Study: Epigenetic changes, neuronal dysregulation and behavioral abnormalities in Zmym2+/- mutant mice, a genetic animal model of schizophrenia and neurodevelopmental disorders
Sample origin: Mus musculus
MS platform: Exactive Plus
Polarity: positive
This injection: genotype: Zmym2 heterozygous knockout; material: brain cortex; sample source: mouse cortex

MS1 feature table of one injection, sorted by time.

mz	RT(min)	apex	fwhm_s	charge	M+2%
583.543	11.10	3.3e5	6	1	-
592.603	11.10	2.1e5	6	-	-
561.561	11.10	1.7e5	5	1	-
540.572	11.10	8.2e4	7	1	-
599.517	11.11	9.3e4	5	-	-
385.331	11.11	8.4e4	284	-	-
656.619	11.11	2.6e5	8	1	-
978.789	11.11	1.6e5	3	1	-
853.682	11.12	1.8e5	4	1	-
894.735	11.12	8.4e4	3	1	-
600.520	11.12	7.2e4	10	1	-
835.589	11.13	2.2e5	4	1	-
655.643	11.13	1.2e5	9	-	-
778.692	11.14	1.5e5	5	1	-
256.263	11.15	1.2e5	258	-	-
359.372	11.15	7.3e4	69	-	-
783.648	11.15	1.0e5	5	1	-
228.196	11.16	1.0e5	292	-	-
771.647	11.18	2.9e5	5	1	-
766.692	11.18	4.3e5	5	1	-
787.623	11.18	1.0e5	4	-	-
604.603	11.18	1.5e5	6	1	-
659.595	11.19	1.3e5	9	-	-
654.640	11.21	2.3e5	9	-	-
1078.820	11.21	1.7e5	7	-	-
760.651	11.21	8.6e4	5	-	-
660.598	11.21	7.8e4	7	-	-
903.663	11.22	6.8e5	4	1	30
258.279	11.22	7.2e4	193	-	-
896.750	11.22	6.6e5	3	1	24
754.692	11.22	3.1e5	5	1	17
571.543	11.22	1.8e5	7	1	-
567.591	11.22	1.4e5	7	-	-
885.675	11.22	1.1e5	4	1	-
759.648	11.22	1.8e5	5	-	-
566.588	11.23	3.3e5	6	-	-
300.290	11.23	7.7e4	219	-	-
1004.805	11.24	2.6e5	7	1	24
870.739	11.24	1.9e5	9	1	23
875.695	11.24	1.6e5	8	1	-
549.561	11.24	1.4e5	6	-	-
906.260	11.26	2.6e5	4	-	-
907.261	11.26	2.5e5	3	1	46
1079.824	11.27	1.2e5	7	1	-
670.635	11.28	1.1e5	9	-	-
804.708	11.28	8.4e4	6	-	-
592.603	11.29	2.4e5	7	-	-
554.588	11.29	1.5e5	5	1	-
559.543	11.29	1.4e5	5	1	-
597.558	11.29	1.0e5	7	1	-
421.321	11.29	1.2e5	177	-	-
1030.821	11.30	4.1e5	5	1	-
1032.828	11.32	1.0e5	5	-	-
792.708	11.32	4.1e5	5	1	-
797.663	11.32	3.2e5	5	1	16
813.633	11.32	9.9e4	4	-	-
569.433	11.33	1.2e5	70	-	-
337.272	11.33	7.2e4	270	-	-
330.337	11.34	4.8e5	98	-	-
801.637	11.34	1.2e5	4	1	-
669.659	11.34	8.0e4	8	-	-
780.708	11.35	5.1e5	5	1	-
785.663	11.35	3.1e5	6	1	17
1054.821	11.35	2.5e5	4	1	-
457.271	11.35	1.9e5	204	1	-
716.621	11.35	1.0e5	6	1	-
673.610	11.35	8.8e4	6	-	-
327.008	11.36	8.9e4	251	-	-
668.656	11.36	1.6e5	8	-	-
721.575	11.37	1.0e5	6	1	-
331.340	11.37	1.1e5	75	-	-
358.368	11.38	2.6e5	112	-	-
458.348	11.38	1.6e5	65	-	-
773.663	11.38	5.8e5	5	-	-
774.667	11.39	2.8e5	5	1	-
789.639	11.39	1.9e5	5	1	23
1080.836	11.41	7.8e4	3	1	-
1056.835	11.41	1.4e5	4	1	-
757.668	11.42	7.5e4	4	-	-
286.310	11.42	8.1e4	69	-	-
873.694	11.43	7.1e4	3	1	-
580.603	11.43	4.4e5	7	1	10
585.558	11.43	2.4e5	7	1	-
563.576	11.43	1.6e5	5	1	-
868.739	11.43	9.4e4	3	-	-
823.679	11.44	1.7e5	5	1	20
302.305	11.44	1.5e5	73	-	-
818.723	11.45	2.4e5	5	1	-
1006.820	11.45	2.8e5	4	1	29
568.603	11.46	9.7e4	6	1	-
811.679	11.46	2.8e5	5	1	19
573.558	11.46	7.9e4	5	-	-
607.622	11.47	2.3e5	6	-	-
898.770	11.47	1.5e5	12	1	-
827.652	11.47	1.1e5	4	1	-
903.726	11.47	9.9e4	11	1	-
806.723	11.47	3.9e5	6	1	-
611.574	11.48	2.3e5	5	1	-
589.592	11.48	9.0e4	6	1	-
606.619	11.48	5.1e5	5	-	-
620.634	11.48	1.5e5	5	1	-
973.726	11.49	5.6e5	3	1	25
982.786	11.49	1.9e5	3	1	32
627.548	11.49	7.8e4	5	-	-
989.699	11.50	2.3e5	3	1	37
815.652	11.51	2.4e5	5	1	24
799.678	11.51	6.3e5	5	1	-
608.670	11.52	7.8e4	9	-	-
894.755	11.53	2.0e5	4	1	-
787.678	11.54	5.4e5	5	1	16
899.710	11.54	1.4e5	4	1	-
502.374	11.54	1.3e5	59	-	-
803.653	11.54	1.8e5	5	1	23
414.321	11.54	1.4e5	63	1	-
687.626	11.54	1.3e5	6	1	-
370.295	11.54	1.0e5	55	-	-
632.634	11.54	7.6e4	7	-	-
682.671	11.55	2.2e5	6	1	-
1032.835	11.55	2.7e5	5	1	-
949.725	11.58	3.4e5	3	1	25
399.347	11.58	1.0e5	295	-	-
944.770	11.58	5.5e5	3	1	25
965.700	11.58	1.7e5	3	1	-
958.785	11.58	1.3e5	4	1	-
897.774	11.58	9.8e4	4	-	-
994.786	11.58	9.5e4	3	1	-
451.361	11.59	2.8e5	249	-	-
896.769	11.59	1.6e5	3	-	-
832.739	11.59	1.6e5	5	1	-
920.770	11.61	2.1e5	6	1	-
577.592	11.61	1.2e5	6	-	-
837.695	11.61	1.1e5	5	-	-
594.619	11.61	3.0e5	7	1	-
599.574	11.61	1.5e5	6	1	-
287.968	11.61	9.6e4	181	-	-
870.755	11.61	8.1e4	5	1	-
925.725	11.62	1.2e5	6	1	-
1058.851	11.62	1.4e5	5	1	-
825.694	11.63	5.5e5	6	-	-
841.668	11.63	2.1e5	6	1	31
728.634	11.63	7.7e4	3	1	-
719.573	11.63	1.9e5	4	1	-
826.698	11.64	3.6e5	6	1	-
714.618	11.64	1.9e5	4	1	-
620.634	11.66	1.5e5	6	-	-
582.619	11.66	1.3e5	5	-	-
975.740	11.67	1.3e5	4	1	-
813.694	11.67	6.0e5	5	1	17
829.668	11.67	2.2e5	5	1	22
970.785	11.67	1.5e5	5	1	-
447.346	11.67	1.7e5	296	-	-
587.574	11.68	7.7e4	5	1	-
282.279	11.68	7.6e4	273	-	-
546.401	11.69	8.8e4	50	-	-
817.668	11.70	3.1e5	4	1	24
811.757	11.70	2.6e5	4	1	-
701.641	11.70	1.1e5	5	1	-
696.686	11.71	2.0e5	6	1	-
946.784	11.71	1.5e5	5	1	-
951.741	11.72	9.7e4	5	-	-
863.690	11.73	4.7e5	3	1	23
901.649	11.73	3.2e5	3	1	26
983.276	11.74	1.2e5	4	1	-
980.278	11.75	2.4e5	4	1	78
851.710	11.75	2.1e5	11	1	22
619.544	11.75	1.1e5	4	1	-
910.785	11.75	5.7e5	3	1	27
917.699	11.75	5.6e5	3	1	27
867.682	11.75	7.9e4	11	-	-
245.266	11.75	7.2e4	202	-	-
846.754	11.75	3.4e5	11	1	-
429.240	11.76	7.3e4	27	-	-
695.573	11.77	5.2e5	4	1	17
834.754	11.77	5.2e5	6	-	-
690.618	11.78	5.7e5	3	1	14
704.634	11.78	2.7e5	3	1	-
711.547	11.78	1.8e5	3	1	-
839.710	11.78	3.2e5	6	1	-
855.683	11.79	1.1e5	5	1	-
835.757	11.79	2.9e5	6	-	-
996.801	11.80	1.7e5	3	1	31
1001.756	11.81	1.2e5	3	1	-
608.634	11.81	4.2e5	5	1	9
613.589	11.82	1.9e5	5	1	-
591.607	11.82	1.6e5	4	1	-
661.532	11.82	9.7e4	3	1	-
645.558	11.82	3.7e5	4	1	19
843.683	11.82	3.1e5	5	1	24
640.603	11.83	1.8e5	3	1	30
654.618	11.83	1.2e5	3	1	-
936.801	11.83	4.8e5	3	1	21
887.788	11.83	9.8e4	5	-	-
872.770	11.84	5.9e5	4	1	-
943.715	11.84	4.5e5	4	1	33
824.765	11.84	4.2e5	7	1	-
893.699	11.84	1.5e5	4	1	-
877.725	11.84	3.7e5	4	1	-
634.649	11.84	1.7e5	7	1	-
886.785	11.84	1.2e5	5	-	-
811.758	11.85	7.0e5	6	-	-
